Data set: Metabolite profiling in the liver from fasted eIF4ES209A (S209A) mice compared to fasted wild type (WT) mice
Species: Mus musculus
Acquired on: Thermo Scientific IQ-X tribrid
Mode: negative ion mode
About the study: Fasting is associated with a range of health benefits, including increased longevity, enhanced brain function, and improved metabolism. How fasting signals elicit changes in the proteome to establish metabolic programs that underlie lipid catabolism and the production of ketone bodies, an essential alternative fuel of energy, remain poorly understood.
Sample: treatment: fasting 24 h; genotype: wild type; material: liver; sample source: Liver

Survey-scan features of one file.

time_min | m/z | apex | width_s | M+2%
10.23 | 111.009 | 1.4e6 | 11 | 1
10.31 | 442.017 | 3.5e5 | 9 | 3
10.36 | 604.069 | 2.5e5 | 9 | 5
10.41 | 175.025 | 2.5e5 | 8 | -
10.46 | 205.035 | 2.2e6 | 8 | 1
10.54 | 235.046 | 2.5e5 | 8 | -
10.78 | 422.087 | 2.8e5 | 9 | 4
10.78 | 253.039 | 2.4e5 | 8 | 4
10.80 | 165.019 | 3.0e5 | 207 | -
10.91 | 89.024 | 3.8e5 | 20 | 12
11.07 | 116.928 | 2.6e5 | 63 | -
11.09 | 131.082 | 4.3e5 | 13 | -
11.28 | 89.024 | 3.8e5 | 38 | -
11.46 | 96.970 | 3.5e5 | 8 | -
11.72 | 91.022 | 4.4e5 | 171 | -
11.83 | 89.024 | 3.6e5 | 10 | -
11.99 | 145.098 | 1.5e6 | 9 | -
12.23 | 89.024 | 3.6e5 | 8 | -
12.36 | 89.024 | 3.6e5 | 30 | -
12.44 | 89.024 | 3.5e5 | 35 | -
12.57 | 91.022 | 4.7e5 | 60 | -
12.73 | 238.891 | 3.8e6 | 10 | 2
12.73 | 118.942 | 4.6e5 | 10 | -
12.96 | 89.024 | 3.5e5 | 44 | -
13.10 | 116.928 | 2.7e5 | 57 | -
13.26 | 91.022 | 5.0e5 | 30 | -
13.36 | 100.986 | 3.8e5 | 14 | -
13.39 | 91.022 | 4.8e5 | 18 | -
13.44 | 134.047 | 2.5e5 | 280 | -
13.52 | 224.165 | 3.3e5 | 22 | -
13.57 | 72.970 | 6.1e5 | 17 | -
13.65 | 236.861 | 1.7e6 | 14 | 21
13.65 | 292.828 | 3.4e5 | 12 | 28
13.68 | 198.905 | 1.2e6 | 17 | 14
13.68 | 276.854 | 1.0e6 | 14 | 21
13.68 | 154.915 | 8.2e5 | 17 | 14
13.68 | 358.799 | 5.1e5 | 14 | 27
13.68 | 398.792 | 3.3e5 | 12 | 27
13.70 | 116.960 | 3.8e6 | 21 | 8
13.70 | 220.887 | 2.7e6 | 16 | 14
13.70 | 160.949 | 1.5e6 | 19 | 7
13.70 | 138.941 | 1.5e6 | 17 | 7
13.70 | 204.913 | 1.3e6 | 16 | 7
13.70 | 182.931 | 1.2e6 | 17 | 7
13.70 | 260.880 | 1.0e6 | 14 | 14
13.70 | 342.825 | 6.1e5 | 12 | 20
13.70 | 326.852 | 4.0e5 | 12 | 14
13.70 | 178.934 | 2.9e5 | 16 | -
13.70 | 382.818 | 2.8e5 | 14 | 20
13.70 | 464.764 | 2.3e5 | 12 | 29
13.73 | 244.906 | 4.5e5 | 12 | 7
13.73 | 122.968 | 3.9e5 | 16 | -
13.73 | 144.975 | 2.4e5 | 24 | -
13.83 | 100.986 | 1.1e6 | 29 | 1
13.86 | 116.960 | 2.9e6 | 10 | -
14.07 | 224.165 | 3.9e5 | 251 | 1
14.10 | 89.024 | 2.7e5 | 6 | -
14.20 | 89.024 | 2.8e5 | 8 | -
14.31 | 89.024 | 3.0e5 | 16 | -
14.39 | 91.022 | 5.1e5 | 39 | -
14.57 | 89.024 | 2.9e5 | 6 | -
14.62 | 89.024 | 3.0e5 | 17 | -
14.86 | 89.024 | 3.0e5 | 14 | -
15.17 | 89.024 | 3.0e5 | 22 | -
15.35 | 89.024 | 3.0e5 | 9 | -
15.41 | 91.022 | 5.5e5 | 6 | -
15.72 | 89.024 | 2.9e5 | 8 | -
15.88 | 89.024 | 2.9e5 | 6 | -
15.93 | 91.022 | 5.6e5 | 6 | -
16.32 | 91.022 | 5.7e5 | 28 | -
16.42 | 89.024 | 3.1e5 | 28 | -
16.48 | 134.047 | 2.5e5 | 253 | -
16.69 | 91.022 | 5.7e5 | 6 | -
16.74 | 91.022 | 6.0e5 | 27 | -
16.84 | 89.024 | 3.0e5 | 27 | -
17.00 | 89.024 | 3.0e5 | 14 | -
17.00 | 93.001 | 2.5e5 | 9 | -
17.21 | 93.001 | 2.4e5 | 11 | -
17.26 | 91.022 | 6.0e5 | 8 | -
17.29 | 89.024 | 3.0e5 | 24 | -
17.45 | 91.022 | 5.7e5 | 6 | -
17.50 | 89.024 | 2.7e5 | 6 | -
17.60 | 91.022 | 6.0e5 | 6 | -
17.71 | 93.001 | 2.5e5 | 6 | -
17.79 | 89.024 | 2.9e5 | 17 | -
17.92 | 116.928 | 3.1e5 | 218 | -
17.92 | 93.001 | 2.6e5 | 6 | -
